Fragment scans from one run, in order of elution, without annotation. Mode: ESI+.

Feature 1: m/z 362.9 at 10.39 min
71.3; 25.9% / 117.0; 30.2% / 149.1; 24.7% / 159.0; 100.0% / 159.0; 6.0% / 161.0; 19.6% / 194.1; 19.1% / 209.1; 17.9% / 215.0; 5.1% / 221.2; 4.7% / 227.0; 35.7% / 230.1; 17.0% / 231.1; 14.9% / 231.4; 8.5% / 232.1; 23.8% / 240.1; 12.8% / 242.1; 19.1% / 255.1; 20.0% / 282.9; 17.9% / 300.9; 18.7% / 346.2; 17.9% / 347.2; 23.0% / 358.2; 6.8% / 359.7; 7.2% / 360.0; 11.5% / 363.1; 3.4% / 363.2; 15.7% / 363.2; 48.1%

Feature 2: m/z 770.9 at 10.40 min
130.0; 7.5% / 133.0; 9.3% / 135.0; 10.9% / 159.0; 14.9% / 164.0; 13.5% / 175.0; 8.7% / 184.1; 14.4% / 199.0; 9.3% / 201.0; 9.0% / 227.0; 100.0% / 228.0; 15.3% / 229.0; 8.7% / 235.2; 8.3% / 255.9; 7.7% / 271.0; 8.1% / 277.2; 9.2% / 285.2; 8.0% / 294.9; 15.0% / 295.9; 8.7% / 325.2; 10.1% / 353.1; 9.6% / 362.9; 74.6% / 363.9; 13.5% / 430.9; 25.7% / 433.1; 8.4% / 599.3; 10.7% / 702.9; 8.6% / 704.6; 7.7%

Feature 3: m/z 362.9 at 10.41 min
91.0; 34.9% / 97.6; 2.1% / 141.0; 14.8% / 148.1; 27.5% / 159.0; 100.0% / 160.0; 21.1% / 173.6; 6.3% / 201.1; 20.8% / 214.0; 12.7% / 224.1; 16.2% / 227.0; 16.2% / 230.1; 45.8% / 232.1; 8.8% / 233.1; 19.7% / 238.3; 14.8% / 240.1; 15.5% / 306.2; 14.8% / 344.2; 14.1% / 361.2; 10.9% / 362.6; 4.6% / 363.2; 19.4% / 363.2; 43.7%

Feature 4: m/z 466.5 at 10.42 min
130.0; 56.1% / 136.0; 17.7% / 184.6; 5.9% / 198.0; 21.8% / 201.0; 6.9% / 227.0; 33.2% / 240.9; 14.9% / 242.3; 8.3% / 263.1; 20.4% / 266.0; 16.3% / 290.3; 22.1% / 306.9; 15.6% / 316.9; 12.8% / 319.2; 15.2% / 329.1; 12.8% / 329.2; 4.2% / 340.9; 18.7% / 343.2; 17.0% / 347.0; 12.8% / 353.3; 15.6% / 368.4; 9.7% / 385.2; 12.1% / 407.2; 11.4% / 447.2; 12.1% / 464.3; 11.1% / 466.5; 100.0%

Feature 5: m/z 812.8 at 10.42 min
134.1; 21.5% / 135.0; 21.5% / 147.0; 27.9% / 150.1; 100.0% / 151.1; 26.0% / 159.0; 45.2% / 184.1; 23.7% / 185.1; 22.4% / 208.0; 44.8% / 227.0; 40.6% / 266.0; 21.9% / 275.2; 34.7% / 305.2; 22.4% / 336.9; 43.8% / 338.9; 25.1% / 339.9; 25.1% / 363.9; 29.2% / 404.9; 45.7% / 407.0; 27.4% / 413.2; 25.1% / 469.9; 37.5% / 472.9; 36.5% / 474.9; 22.4% / 540.9; 25.6% / 808.6; 25.6% / 809.8; 21.9% / 810.6; 27.4% / 812.8; 22.8%

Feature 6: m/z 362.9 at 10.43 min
91.0; 43.4% / 123.1; 38.5% / 155.0; 43.4% / 159.0; 95.1% / 159.1; 9.0% / 210.6; 13.1% / 211.4; 31.1% / 227.0; 73.0% / 229.1; 40.2% / 230.1; 43.4% / 232.1; 24.6% / 240.1; 41.8% / 241.1; 26.2% / 278.6; 25.4% / 295.1; 38.5% / 297.1; 34.4% / 300.9; 35.2% / 333.2; 25.4% / 344.1; 40.2% / 346.7; 13.9% / 361.2; 27.0% / 361.2; 29.5% / 363.2; 32.0% / 363.2; 36.1% / 363.2; 100.0%

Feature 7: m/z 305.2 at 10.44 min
91.1; 30.1% / 130.1; 26.2% / 164.0; 21.4% / 212.2; 32.0% / 213.2; 32.5% / 289.0; 17.0% / 303.2; 20.4% / 303.3; 19.9% / 305.2; 100.0% / 305.3; 18.9%

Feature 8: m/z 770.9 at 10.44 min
121.0; 11.5% / 147.0; 12.4% / 159.0; 21.7% / 164.0; 13.6% / 184.1; 17.1% / 200.1; 14.1% / 224.1; 12.0% / 226.8; 15.9% / 227.0; 100.0% / 227.0; 16.1% / 266.0; 12.0% / 294.9; 37.8% / 310.0; 12.4% / 359.2; 12.9% / 362.9; 74.7% / 366.9; 12.0% / 389.3; 14.3% / 430.9; 38.0% / 504.9; 12.0% / 533.8; 13.6% / 577.8; 13.4% / 592.0; 13.8% / 617.8; 12.4% / 701.4; 13.4% / 704.6; 11.5% / 733.3; 11.1% / 767.6; 12.4% / 770.5; 12.2%

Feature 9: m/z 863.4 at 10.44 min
159.0; 19.9% / 201.0; 17.9% / 216.9; 18.2% / 227.0; 29.2% / 301.2; 18.2% / 329.2; 20.5% / 362.9; 12.2% / 363.9; 19.2% / 378.3; 16.9% / 436.9; 14.6% / 455.2; 12.2% / 465.2; 12.9% / 515.9; 12.2% / 524.9; 12.6% / 556.9; 14.2% / 681.8; 17.9% / 692.7; 12.2% / 706.8; 11.9% / 706.9; 17.2% / 721.8; 16.6% / 727.4; 12.6% / 741.2; 12.9% / 794.6; 13.9% / 795.5; 17.2% / 860.7; 15.6% / 861.8; 12.9% / 863.4; 100.0% / 863.5; 17.9%

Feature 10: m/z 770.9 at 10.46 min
91.0; 8.0% / 159.0; 16.1% / 195.0; 8.3% / 201.0; 10.0% / 227.0; 100.0% / 228.0; 7.0% / 266.0; 7.7% / 281.9; 10.5% / 285.9; 6.8% / 294.9; 25.2% / 333.9; 6.8% / 362.9; 47.1% / 363.9; 8.8% / 364.9; 7.6% / 377.2; 8.0% / 395.0; 8.3% / 420.8; 7.7% / 430.9; 43.1% / 486.9; 7.7% / 566.9; 9.0% / 576.8; 9.6% / 576.9; 8.7% / 606.8; 7.9% / 705.5; 7.6% / 725.5; 8.5% / 755.6; 7.1% / 768.5; 8.3% / 770.7; 9.0%

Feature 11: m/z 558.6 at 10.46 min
125.1; 20.4% / 135.0; 24.8% / 149.0; 21.2% / 159.0; 22.0% / 189.1; 25.2% / 197.1; 21.2% / 206.1; 18.4% / 216.9; 47.6% / 217.9; 20.4% / 218.9; 19.2% / 227.0; 31.2% / 228.0; 17.2% / 256.3; 20.8% / 269.1; 16.8% / 282.3; 30.8% / 298.9; 21.6% / 300.3; 17.6% / 308.9; 26.0% / 318.3; 17.2% / 330.9; 37.2% / 357.2; 34.4% / 376.9; 20.0% / 446.3; 18.0% / 448.3; 19.2% / 485.2; 17.6% / 558.5; 19.2% / 558.5; 23.6% / 558.6; 100.0%

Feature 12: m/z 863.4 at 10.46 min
227.0; 45.4% / 271.0; 24.1% / 280.1; 27.8% / 280.9; 18.5% / 294.9; 21.3% / 307.1; 26.4% / 310.0; 32.4% / 362.9; 22.7% / 420.9; 23.1% / 430.9; 24.5% / 491.9; 30.1% / 502.9; 19.9% / 515.9; 21.8% / 534.8; 27.8% / 537.9; 20.8% / 590.8; 20.8% / 633.3; 20.4% / 661.0; 19.0% / 700.6; 23.1% / 720.6; 23.6% / 724.8; 19.0% / 731.3; 20.8% / 740.9; 25.9% / 750.4; 20.8% / 777.3; 34.7% / 782.8; 22.2% / 801.7; 24.5% / 863.4; 100.0%

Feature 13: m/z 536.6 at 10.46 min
111.1; 9.3% / 121.1; 10.7% / 130.0; 11.7% / 147.1; 11.7% / 159.0; 20.1% / 198.0; 9.1% / 220.9; 11.5% / 230.9; 10.9% / 240.9; 11.9% / 242.9; 9.9% / 249.2; 11.7% / 252.1; 11.7% / 254.3; 30.4% / 260.1; 10.9% / 266.0; 33.8% / 268.3; 13.7% / 284.3; 11.7% / 298.9; 9.7% / 305.2; 13.7% / 305.3; 9.9% / 326.3; 9.1% / 366.8; 10.9% / 381.3; 9.9% / 463.3; 10.3% / 490.9; 12.7% / 494.8; 10.1% / 533.4; 13.1% / 536.6; 100.0%

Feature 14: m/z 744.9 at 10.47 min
135.0; 44.0% / 159.0; 41.5% / 184.1; 22.4% / 190.4; 28.2% / 198.0; 24.5% / 199.0; 34.9% / 201.0; 100.0% / 216.9; 39.0% / 227.0; 54.8% / 266.0; 75.1% / 271.0; 61.4% / 272.4; 22.8% / 294.9; 23.2% / 298.0; 23.7% / 336.9; 81.7% / 339.0; 23.2% / 385.2; 27.4% / 401.9; 27.4% / 404.9; 48.1% / 415.3; 22.4% / 468.9; 26.6% / 472.9; 21.6% / 474.9; 25.3% / 518.9; 23.2% / 591.8; 27.4% / 675.7; 22.8% / 718.4; 22.8% / 744.6; 24.1%

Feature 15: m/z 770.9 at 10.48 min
150.1; 7.7% / 159.0; 13.8% / 164.1; 8.4% / 184.1; 28.3% / 227.0; 100.0% / 229.0; 8.6% / 271.0; 9.2% / 294.9; 17.1% / 295.9; 6.3% / 299.0; 8.5% / 300.1; 7.0% / 362.9; 42.2% / 363.9; 7.7% / 381.2; 10.1% / 430.9; 34.7% / 456.8; 7.0% / 472.9; 7.5% / 495.9; 10.3% / 519.9; 8.4% / 588.8; 6.7% / 622.3; 7.5% / 640.8; 6.6% / 669.1; 6.6% / 701.6; 6.7% / 745.8; 6.4% / 766.6; 6.7% / 767.6; 7.0% / 768.6; 10.3%

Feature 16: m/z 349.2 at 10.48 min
108.0; 31.4% / 113.3; 8.9% / 130.0; 47.6% / 153.0; 47.6% / 153.1; 9.7% / 212.1; 54.8% / 289.1; 43.6% / 332.1; 44.4% / 347.2; 72.6% / 349.2; 100.0%

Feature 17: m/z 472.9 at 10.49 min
104.0; 52.7% / 116.1; 61.5% / 127.7; 30.8% / 130.0; 67.0% / 133.0; 26.4% / 135.0; 85.7% / 159.0; 52.7% / 172.1; 69.2% / 198.0; 58.3% / 199.0; 70.3% / 201.0; 100.0% / 202.0; 56.1% / 203.6; 37.4% / 227.0; 56.1% / 241.9; 49.4% / 244.9; 60.4% / 260.1; 65.9% / 266.0; 48.3% / 268.9; 60.4% / 331.9; 62.6% / 353.1; 39.6% / 368.1; 53.9% / 370.9; 59.3% / 371.7; 36.3% / 470.3; 42.8% / 471.3; 65.9% / 471.4; 74.7% / 473.2; 57.1%

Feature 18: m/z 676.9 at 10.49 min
159.0; 51.0% / 201.0; 63.7% / 227.0; 100.0% / 266.0; 42.7% / 268.9; 49.0% / 271.0; 30.6% / 272.0; 29.3% / 296.0; 29.9% / 311.9; 25.5% / 336.9; 61.1% / 338.9; 25.5% / 361.2; 42.7% / 362.9; 26.8% / 363.1; 31.8% / 401.9; 27.4% / 404.9; 63.0% / 405.9; 31.8% / 413.2; 28.0% / 435.2; 36.9% / 458.2; 31.8% / 469.9; 51.0% / 472.9; 84.7% / 473.9; 27.4% / 540.9; 59.2% / 546.4; 34.4% / 602.8; 28.7% / 608.9; 38.8% / 676.5; 30.6%

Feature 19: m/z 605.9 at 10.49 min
119.0; 25.4% / 130.0; 21.9% / 135.0; 30.3% / 147.0; 25.9% / 159.0; 36.0% / 201.0; 44.3% / 217.9; 23.7% / 227.0; 71.5% / 266.0; 81.6% / 269.0; 25.4% / 271.1; 24.1% / 276.9; 24.6% / 289.1; 25.4% / 336.9; 100.0% / 362.9; 23.2% / 363.9; 22.4% / 401.9; 38.6% / 404.9; 63.1% / 422.2; 27.2% / 447.9; 21.5% / 457.3; 21.5% / 469.9; 25.9% / 472.1; 25.4% / 472.9; 36.0% / 497.9; 24.6% / 570.9; 21.5% / 574.4; 25.4% / 603.5; 23.7%

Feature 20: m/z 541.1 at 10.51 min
108.0; 18.2% / 130.0; 14.9% / 133.0; 21.6% / 135.0; 34.2% / 149.1; 12.1% / 198.0; 15.9% / 199.0; 11.3% / 201.0; 100.0% / 201.3; 13.1% / 203.0; 13.4% / 203.4; 11.8% / 227.0; 11.8% / 254.3; 11.1% / 267.0; 11.3% / 269.3; 13.9% / 271.0; 13.1% / 279.2; 12.3% / 283.3; 14.6% / 296.1; 13.1% / 365.8; 12.3% / 367.1; 16.5% / 369.3; 12.3% / 398.9; 11.3% / 481.3; 13.1% / 492.6; 14.1% / 493.5; 12.9% / 538.6; 12.1% / 541.1; 63.5%

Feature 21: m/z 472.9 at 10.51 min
48.7; 3.6% / 131.0; 22.0% / 135.0; 100.0% / 159.0; 24.0% / 183.0; 15.2% / 183.1; 16.0% / 200.0; 23.2% / 201.0; 11.6% / 201.0; 10.8% / 201.9; 18.0% / 202.1; 6.8% / 204.0; 26.4% / 226.9; 20.0% / 236.1; 19.2% / 246.1; 4.8% / 254.0; 12.4% / 330.9; 17.2% / 337.2; 18.0% / 352.9; 12.4% / 439.9; 12.8% / 453.2; 20.8% / 471.3; 35.2%

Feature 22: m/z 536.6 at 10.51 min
91.0; 7.7% / 130.0; 16.7% / 159.0; 9.6% / 189.0; 10.1% / 198.0; 9.2% / 199.0; 7.9% / 227.0; 10.8% / 230.9; 8.7% / 249.2; 8.8% / 254.3; 8.0% / 263.2; 8.4% / 266.0; 23.5% / 282.3; 7.9% / 297.1; 7.1% / 299.1; 6.3% / 330.2; 7.2% / 331.2; 6.9% / 346.0; 6.9% / 366.9; 9.8% / 382.9; 11.3% / 399.3; 7.2% / 401.1; 6.8% / 482.5; 8.8% / 484.3; 6.8% / 492.6; 9.5% / 514.8; 7.2% / 534.3; 9.2% / 536.6; 100.0%

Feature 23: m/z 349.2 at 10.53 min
143.0; 12.5% / 184.0; 14.4% / 244.1; 8.6% / 276.1; 9.4% / 305.2; 15.3% / 305.2; 3.6% / 349.2; 100.0%

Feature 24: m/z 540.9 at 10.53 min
105.1; 18.8% / 130.0; 20.7% / 133.0; 12.8% / 135.0; 34.3% / 146.0; 13.9% / 149.0; 16.6% / 159.0; 27.0% / 176.1; 13.6% / 185.1; 14.2% / 198.0; 12.0% / 201.0; 100.0% / 202.0; 11.4% / 203.0; 12.8% / 227.0; 11.7% / 242.9; 17.7% / 266.0; 11.7% / 271.0; 11.4% / 289.0; 10.4% / 295.2; 10.1% / 307.2; 16.6% / 325.2; 11.7% / 367.2; 16.6% / 399.9; 11.7% / 407.2; 11.4% / 471.0; 11.4% / 476.8; 17.4% / 493.6; 12.0% / 541.1; 26.1%

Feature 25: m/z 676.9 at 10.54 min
124.0; 14.7% / 130.0; 16.5% / 135.0; 20.3% / 150.1; 18.7% / 159.0; 22.9% / 168.0; 14.4% / 184.1; 15.5% / 201.0; 100.0% / 202.0; 14.9% / 203.0; 16.8% / 227.0; 41.3% / 228.4; 14.9% / 259.1; 18.4% / 265.2; 14.7% / 266.0; 29.1% / 271.0; 34.1% / 273.1; 17.3% / 294.9; 13.3% / 301.2; 12.8% / 321.1; 14.4% / 336.9; 31.5% / 363.2; 22.4% / 404.9; 12.8% / 490.9; 13.3% / 574.0; 12.5% / 581.4; 13.9% / 587.9; 17.9% / 600.6; 13.1%

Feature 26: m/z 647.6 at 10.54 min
111.1; 15.0% / 135.0; 13.3% / 159.0; 13.8% / 201.0; 29.7% / 227.0; 31.3% / 233.2; 11.3% / 240.0; 12.4% / 271.0; 12.4% / 276.9; 15.3% / 289.2; 19.5% / 294.9; 20.6% / 309.2; 11.3% / 336.9; 23.4% / 340.9; 15.5% / 389.2; 11.9% / 402.0; 14.7% / 430.9; 14.7% / 444.9; 24.0% / 467.8; 11.6% / 514.9; 18.1% / 534.8; 15.8% / 535.9; 12.4% / 598.7; 15.0% / 609.9; 15.0% / 611.9; 11.6% / 645.4; 18.9% / 647.6; 100.0% / 647.8; 17.5%

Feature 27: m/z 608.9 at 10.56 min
109.0; 13.2% / 135.0; 15.2% / 135.1; 14.2% / 159.0; 13.5% / 198.0; 12.5% / 201.0; 37.0% / 216.9; 13.7% / 227.0; 35.8% / 266.0; 48.3% / 266.0; 15.7% / 268.9; 22.8% / 271.0; 22.5% / 276.9; 9.8% / 277.0; 10.5% / 294.9; 10.0% / 315.1; 11.8% / 329.1; 12.0% / 336.9; 100.0% / 338.9; 13.0% / 340.3; 12.5% / 362.9; 13.2% / 403.0; 12.0% / 404.9; 24.8% / 407.0; 18.9% / 472.9; 13.5% / 544.9; 13.5% / 596.8; 11.3% / 608.5; 12.7%

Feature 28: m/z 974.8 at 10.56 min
159.0; 27.3% / 227.0; 100.0% / 227.5; 16.5% / 229.0; 18.0% / 265.1; 15.5% / 269.0; 16.1% / 271.0; 21.4% / 294.9; 20.2% / 359.1; 23.0% / 362.9; 17.4% / 384.0; 14.9% / 430.9; 52.8% / 498.9; 36.3% / 505.2; 15.2% / 566.9; 42.8% / 634.9; 19.9% / 634.9; 15.5% / 638.8; 15.5% / 644.8; 14.6% / 647.6; 17.7% / 655.9; 18.3% / 702.9; 28.3% / 713.8; 22.0% / 770.9; 14.6% / 773.8; 16.1% / 785.3; 19.9% / 794.8; 18.0% / 859.7; 16.5%

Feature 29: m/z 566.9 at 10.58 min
130.0; 5.7% / 150.1; 5.2% / 159.0; 55.7% / 225.7; 4.5% / 227.0; 100.0% / 228.0; 12.7% / 230.9; 5.3% / 233.1; 5.9% / 240.3; 4.5% / 282.3; 6.1% / 292.0; 4.9% / 294.9; 7.8% / 298.9; 10.0% / 305.3; 5.7% / 322.9; 4.8% / 327.4; 4.6% / 338.0; 5.0% / 339.4; 5.1% / 357.1; 4.5% / 366.9; 4.6% / 390.3; 5.9% / 437.3; 4.4% / 463.2; 5.0% / 476.9; 5.6% / 479.5; 5.2% / 531.5; 4.6% / 564.3; 5.0% / 567.3; 5.8%

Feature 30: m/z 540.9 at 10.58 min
107.0; 16.5% / 135.0; 14.6% / 197.1; 16.1% / 201.0; 100.0% / 203.0; 21.1% / 227.0; 33.5% / 239.1; 17.4% / 266.0; 38.2% / 267.0; 19.6% / 268.0; 14.6% / 268.9; 17.1% / 271.0; 15.2% / 300.9; 16.8% / 336.8; 19.9% / 336.9; 37.6% / 344.2; 15.5% / 353.2; 17.7% / 402.8; 20.8% / 404.9; 14.9% / 405.9; 17.4% / 470.9; 23.3% / 492.6; 16.1% / 538.3; 15.8% / 538.6; 25.1% / 539.3; 15.5% / 540.6; 18.0% / 541.1; 24.2% / 541.3; 16.8%

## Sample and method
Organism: Homo sapiens
Instrument: maXis
Study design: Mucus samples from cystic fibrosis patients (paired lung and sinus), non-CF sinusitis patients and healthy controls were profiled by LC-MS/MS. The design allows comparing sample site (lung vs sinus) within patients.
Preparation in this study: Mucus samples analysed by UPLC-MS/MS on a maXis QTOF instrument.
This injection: material: sinus mucus
Data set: CF sinusitis samples
MassIVE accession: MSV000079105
